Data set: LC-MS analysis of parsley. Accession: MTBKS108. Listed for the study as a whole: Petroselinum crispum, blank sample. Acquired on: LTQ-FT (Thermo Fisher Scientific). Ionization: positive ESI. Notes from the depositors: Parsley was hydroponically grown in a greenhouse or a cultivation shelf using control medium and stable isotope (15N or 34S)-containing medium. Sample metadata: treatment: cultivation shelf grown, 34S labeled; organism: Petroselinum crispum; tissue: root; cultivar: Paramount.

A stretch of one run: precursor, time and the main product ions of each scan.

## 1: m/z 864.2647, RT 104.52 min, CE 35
487.0878 43
491.4431 31
658.7926 26
688.7381 26
691.5822 41
747.5646 42
786.9504 28
788.6022 53
789.5801 52
819.2649 35
820.1166 47
827.6227 39
836.8062 50
846.7103 100

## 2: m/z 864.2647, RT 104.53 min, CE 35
266.9399 16
289.3554 16
355.3051 61
370.9568 100
609.5789 17
703.0357 22
705.9500 20
749.7010 19
764.6902 21
805.0540 25
819.5521 22
837.7822 20
846.7150 51
847.8755 34

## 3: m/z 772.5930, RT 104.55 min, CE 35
552.7227 20
573.5428 28
612.2029 20
642.7938 26
670.5049 53
673.5176 24
683.9984 19
688.3829 13
709.8366 16
713.7841 14
714.7261 40
745.3920 31
754.7164 100
755.9049 29

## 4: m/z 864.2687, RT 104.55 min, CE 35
397.3324 33
467.5068 34
505.4158 42
583.4109 41
647.6433 36
684.7604 31
702.0045 49
767.4305 57
773.7753 31
788.5942 38
806.6048 80
819.9103 36
845.7410 74
846.6464 100

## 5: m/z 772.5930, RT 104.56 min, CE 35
431.4237 26
544.3378 26
545.6407 27
571.4036 14
643.4401 19
671.5493 46
673.3307 18
689.6797 13
711.7675 22
715.7801 39
727.9258 15
754.9236 18
755.7155 100
756.7294 17

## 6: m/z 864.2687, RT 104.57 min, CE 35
281.1747 100
355.2312 62
429.3743 41
445.1461 35
667.8358 58
789.5930 37
790.4763 32
805.7844 63
807.9421 48
818.7220 37
831.5477 39
833.4055 37
846.3173 38
847.5726 59

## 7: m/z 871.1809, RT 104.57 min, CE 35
469.5337 38
665.3995 19
781.8182 27
782.8642 34
786.3962 20
793.4384 19
811.0137 53
812.3969 58
813.3878 21
814.0076 64
827.2731 31
843.5847 20
853.0122 53
853.8417 100

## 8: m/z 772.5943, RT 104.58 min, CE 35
431.3773 55
527.4128 18
535.3506 12
544.2967 24
545.5056 31
571.5883 17
573.3323 12
599.5649 11
671.4890 48
673.4720 17
713.6713 16
715.6774 47
729.6098 13
755.7265 100

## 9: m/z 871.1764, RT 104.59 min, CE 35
297.1001 30
472.8807 31
653.5787 33
678.3100 47
768.9230 28
808.6859 32
809.9291 29
812.0311 34
813.3490 30
813.9722 100
825.8320 23
827.9727 44
852.8643 33
853.9344 30

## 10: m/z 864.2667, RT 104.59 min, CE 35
535.5879 44
613.5991 50
661.9017 77
665.6935 46
759.7811 47
761.6816 59
802.7634 85
803.6713 68
804.5726 45
817.5801 79
837.4028 52
845.1009 86
846.0574 100
847.1106 76

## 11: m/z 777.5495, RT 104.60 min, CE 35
495.4286 54
497.4166 100
521.4489 75
523.4948 24

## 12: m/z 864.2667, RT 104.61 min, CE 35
355.1291 57
471.3655 54
483.1191 61
581.5701 55
661.7429 49
679.3650 58
731.3853 70
804.3619 63
806.9075 55
807.5477 55
829.5300 52
846.5347 100
847.4080 79
848.0824 98

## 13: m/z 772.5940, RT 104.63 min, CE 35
429.2782 22
431.4374 36
544.3948 25
545.4262 20
547.3901 21
571.4166 23
625.4611 21
671.3193 69
685.8944 28
693.7933 19
715.8055 50
729.7404 26
745.8292 15
755.5377 100

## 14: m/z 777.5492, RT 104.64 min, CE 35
495.4023 52
497.4573 100
521.4276 86
523.3894 17

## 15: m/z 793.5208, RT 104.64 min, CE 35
445.3694 14
519.5101 25
645.7585 28
649.5880 21
663.4916 100
673.7055 18
679.7144 16
691.5668 63
693.5975 43
733.8685 21
735.6459 18
747.7493 17
749.8458 15
775.5146 64

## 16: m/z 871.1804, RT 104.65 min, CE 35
375.7554 23
541.7849 19
654.6708 21
657.4482 41
703.5523 24
707.7294 24
727.8286 19
768.0909 23
797.7511 21
809.8524 35
813.7307 87
827.8238 38
853.0341 100
853.9479 86

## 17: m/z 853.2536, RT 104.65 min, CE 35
445.2603 19
575.4616 29
597.4909 15
627.7573 15
657.6955 90
742.5823 25
753.4378 16
765.9232 20
778.1144 20
796.0506 64
806.7725 15
809.5515 50
834.9569 39
835.7009 100

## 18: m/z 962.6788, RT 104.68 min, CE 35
573.2486 17
665.8402 24
683.7686 24
719.7643 15
773.7238 18
861.8587 14
873.8866 31
887.9617 45
901.7726 38
903.7142 15
916.0165 30
917.6535 33
943.9299 100
944.9484 19

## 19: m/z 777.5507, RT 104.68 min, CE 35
495.4694 32
497.4957 100
521.4520 93
523.4397 14

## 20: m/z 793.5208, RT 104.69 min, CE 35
489.5225 14
513.3193 19
547.3652 14
563.5092 15
617.5696 11
625.6133 12
645.7418 11
649.5709 12
663.5074 100
673.7997 17
691.5866 39
693.4551 31
746.6876 12
775.7903 43

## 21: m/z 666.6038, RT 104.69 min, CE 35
421.1764 9
456.2442 13
474.5775 13
495.4233 18
523.3515 33
596.4105 16
606.7822 16
610.4016 9
623.3141 14
639.5870 11
647.6116 9
648.6874 100
649.5915 30
650.4271 14

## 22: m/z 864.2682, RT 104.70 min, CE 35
446.2902 20
449.1039 20
533.8308 22
579.2764 21
611.5942 28
621.7806 27
727.6381 17
777.6271 24
805.5494 94
806.4547 19
807.9888 30
820.7443 20
847.8698 100
848.9036 34

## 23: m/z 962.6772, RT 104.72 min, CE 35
379.2688 25
634.8622 28
646.1613 24
648.7145 31
653.7137 33
683.2354 53
772.1196 27
818.5652 48
900.1097 37
902.0967 66
904.5087 28
913.0227 31
943.8980 100
945.0019 44

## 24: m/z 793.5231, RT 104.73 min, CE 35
513.2208 14
551.8351 14
591.5521 14
645.5016 24
649.4481 18
663.5292 100
691.3637 41
693.5402 66
705.6011 19
719.7508 13
733.3956 16
747.8400 14
775.3058 55
776.0459 24

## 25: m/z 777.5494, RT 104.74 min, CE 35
495.4749 15
497.3523 100
498.4551 35
521.4987 86
522.4114 40
523.4131 6
524.5171 3

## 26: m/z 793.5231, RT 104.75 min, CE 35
513.2833 19
514.5503 18
613.6097 60
646.2752 24
664.5850 100
691.6546 50
692.6360 25
694.0139 29
736.1449 28
748.2545 28
749.6332 26
762.7019 17
776.6726 89
777.6761 24

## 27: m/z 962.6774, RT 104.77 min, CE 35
629.6401 31
633.5197 41
701.6402 32
832.1181 63
873.9125 34
894.9637 84
900.6275 31
901.7662 99
902.6031 49
903.8035 86
917.9431 31
929.9801 34
943.6948 99
944.6424 100

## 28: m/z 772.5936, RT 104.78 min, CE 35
382.3172 28
430.3370 32
432.5150 96
572.2739 42
641.8164 40
672.6221 95
685.6696 27
713.7857 43
715.8043 71
716.7204 85
727.8276 40
755.8122 48
756.6249 100
757.6317 45

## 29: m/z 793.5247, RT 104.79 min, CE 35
538.4542 25
613.7924 56
664.6078 76
678.6677 24
691.4330 64
692.8129 37
694.2612 52
719.4682 29
735.8874 29
736.8937 32
747.3081 23
762.1782 32
776.5649 100
777.6572 26

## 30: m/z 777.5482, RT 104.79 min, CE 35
495.4231 14
497.3756 99
498.5264 23
521.4457 100
522.4154 26
523.4832 4

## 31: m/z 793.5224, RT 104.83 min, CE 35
502.4188 42
513.3444 29
537.7360 68
613.5652 32
621.3879 34
635.3357 43
645.8743 49
664.6871 39
691.5200 100
693.1218 48
694.4180 51
736.6889 35
749.5748 76
776.7088 72

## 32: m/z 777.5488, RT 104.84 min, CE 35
495.4535 8
497.4171 90
498.3979 22
521.4499 100
522.4391 24
523.4591 3

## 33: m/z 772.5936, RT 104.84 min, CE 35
430.9634 33
615.8571 23
634.7845 21
671.9194 41
672.6437 29
674.6417 29
685.6738 18
713.8276 22
714.6981 25
715.9567 27
716.8419 28
730.2458 23
755.7704 72
756.8284 100

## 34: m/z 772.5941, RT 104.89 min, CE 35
393.4227 28
477.7162 25
530.0876 34
536.5878 38
599.7470 27
684.1892 45
688.3398 32
710.5634 33
714.9069 86
725.7261 49
726.7678 32
728.8195 46
753.9236 44
754.8270 100

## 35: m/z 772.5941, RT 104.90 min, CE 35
327.3966 18
431.3884 20
432.4594 27
545.4724 26
572.4523 41
626.1108 29
672.5684 80
686.6959 24
712.2149 18
716.4318 37
728.0510 31
730.8382 30
755.9326 87
756.8116 100

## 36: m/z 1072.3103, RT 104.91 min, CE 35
458.7390 29
629.8457 28
643.3744 41
839.8760 44
929.7230 30
954.2881 34
958.3994 61
971.7028 31
1010.0609 38
1011.9456 53
1015.1466 28
1053.8434 100
1054.8831 46
1055.7135 62

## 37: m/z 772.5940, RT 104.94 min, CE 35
453.0873 25
459.3560 39
544.5862 42
584.9232 19
625.7274 19
670.4686 19
712.6136 32
713.8869 36
714.7979 46
728.9426 20
737.0388 30
754.2447 100
754.9605 48
755.7504 26

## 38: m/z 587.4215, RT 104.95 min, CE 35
262.1185 12
338.2817 5
345.2531 15
348.4064 5
392.4108 7
409.2697 27
485.4966 5
486.5381 7
526.6307 6
529.6561 8
552.6616 6
568.6559 12
569.5631 100
570.5492 57

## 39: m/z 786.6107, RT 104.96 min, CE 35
313.3408 36
368.2697 30
417.1248 37
458.7816 57
575.5300 50
660.7811 28
698.7775 26
711.6167 23
727.8168 100
728.7803 64
740.8343 25
767.9992 36
768.9658 82
769.8885 70

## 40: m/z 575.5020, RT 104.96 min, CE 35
239.1631 18
245.2903 63
263.2460 92
313.3572 64
319.3353 82
335.3859 28
483.5594 20
487.5862 27
513.5311 17
516.3480 21
517.4895 75
529.6667 28
556.7751 43
557.5815 100

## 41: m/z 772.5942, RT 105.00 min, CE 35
401.4792 43
460.3040 21
628.6021 21
673.6212 29
712.6462 38
714.6377 44
724.9041 32
726.2485 22
727.7863 34
738.4827 25
744.6994 52
754.0075 81
755.1133 100
756.1892 20

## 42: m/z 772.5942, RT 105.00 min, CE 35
527.4084 17
531.5409 12
544.3201 63
549.3900 13
571.4617 32
643.6380 37
657.5914 9
671.5427 100
673.5535 38
685.6657 17
689.3499 15
713.5440 19
715.5455 30
755.6450 92

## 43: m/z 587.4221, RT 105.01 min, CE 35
262.2542 10
345.3802 14
348.3446 8
392.2678 7
409.2796 30
486.6681 9
526.5889 10
541.5729 7
542.5364 5
551.5820 5
552.6221 10
568.6559 10
569.5641 100
570.6209 60

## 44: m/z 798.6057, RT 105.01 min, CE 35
487.5692 22
498.6691 23
550.7896 20
562.8011 23
636.2420 18
651.2099 17
668.2919 20
714.4763 20
736.5508 24
739.8948 31
740.8276 32
779.9371 39
780.6925 100
781.9354 18

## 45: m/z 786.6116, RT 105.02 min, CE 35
313.3786 45
446.8471 18
500.1440 29
514.5904 19
528.8780 23
575.5790 36
628.8106 29
723.7211 39
726.4528 26
727.5293 67
728.7998 20
739.9640 28
743.0327 20
768.6071 100

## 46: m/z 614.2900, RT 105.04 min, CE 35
194.0649 90
227.1919 50
284.3110 36
301.2414 65
329.3676 100
333.8304 35
411.4064 60
471.4801 53
480.6810 50
483.3260 48
537.8199 31
555.2742 49
586.3746 33
595.6382 63

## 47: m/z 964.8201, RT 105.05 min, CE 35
604.3364 71
774.7251 54
791.3124 50
801.2916 100
814.8027 72
921.5814 62

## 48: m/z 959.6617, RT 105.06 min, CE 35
637.6352 71
755.3716 35
896.8640 100
924.0050 19
928.0837 64
941.7617 96

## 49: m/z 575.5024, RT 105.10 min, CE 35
191.2366 67
235.2348 85
249.1994 75
301.2430 73
310.0692 43
419.4667 55
425.5042 49
475.1667 34
508.2505 100
516.5876 43
531.5944 40
533.7465 94
539.7695 39
557.6855 91

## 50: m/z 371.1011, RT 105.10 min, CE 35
355.1475 100

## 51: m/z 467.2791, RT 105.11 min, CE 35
332.9890 9
347.1099 12
353.3205 100
365.2451 13
367.2590 15
394.1874 9
418.4216 8
421.4610 15
425.7629 55
426.8612 9
446.7424 20
449.4244 42
450.2398 9
452.7769 9

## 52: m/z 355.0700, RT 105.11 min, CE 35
267.0319 100
269.0522 2
285.0331 21
313.1216 4
313.8989 9
331.0593 5
332.0677 2
336.2849 2
339.1714 6

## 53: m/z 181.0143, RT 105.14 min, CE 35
139.9242 100
153.0848 4
163.0602 3
164.0497 7
166.0164 4

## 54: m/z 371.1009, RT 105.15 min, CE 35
329.8455 53
330.9749 10
343.3531 2
347.7387 20
348.8070 7
353.0938 3
355.0833 100

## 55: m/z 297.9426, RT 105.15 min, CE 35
254.0878 15
255.3159 9
256.2504 51
256.9444 100
257.8011 8
268.0025 9
269.1623 9
270.1590 15
274.9902 12
279.1506 11
280.1321 19
281.1248 44
282.1544 15
283.0336 9

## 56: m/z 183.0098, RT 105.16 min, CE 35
141.8516 100
155.0004 4
164.9324 3
168.1145 3
180.0804 2

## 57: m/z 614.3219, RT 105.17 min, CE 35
523.5528 16
541.4996 5
567.7995 6
570.0139 9
572.6670 100
573.6819 54
590.5441 33
591.6517 16
593.2656 28
595.2867 11
596.1486 19
596.9297 7
599.2423 11
605.1997 10

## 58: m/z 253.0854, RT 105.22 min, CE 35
151.0599 29
197.1183 9
211.1728 7
211.8818 100
212.8693 14
223.0259 6
224.0938 13
225.1753 34
226.1135 7
229.8919 19
234.8957 17
236.0673 9
238.0926 8
244.2105 12

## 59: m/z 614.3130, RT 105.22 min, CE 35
523.8596 43
539.6705 22
542.6087 14
569.9135 17
572.7672 100
573.7695 51
590.4584 56
591.5234 39
593.0440 38
593.9839 13
595.6050 68
598.4405 36
602.2462 39
604.9366 30

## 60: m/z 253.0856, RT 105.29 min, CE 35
144.9156 8
150.9961 66
151.9718 7
197.1551 10
209.0011 14
210.1211 10
211.8924 60
213.0283 11
224.1323 18
225.0819 81
229.7761 15
234.8461 100
238.1723 12
243.9993 12
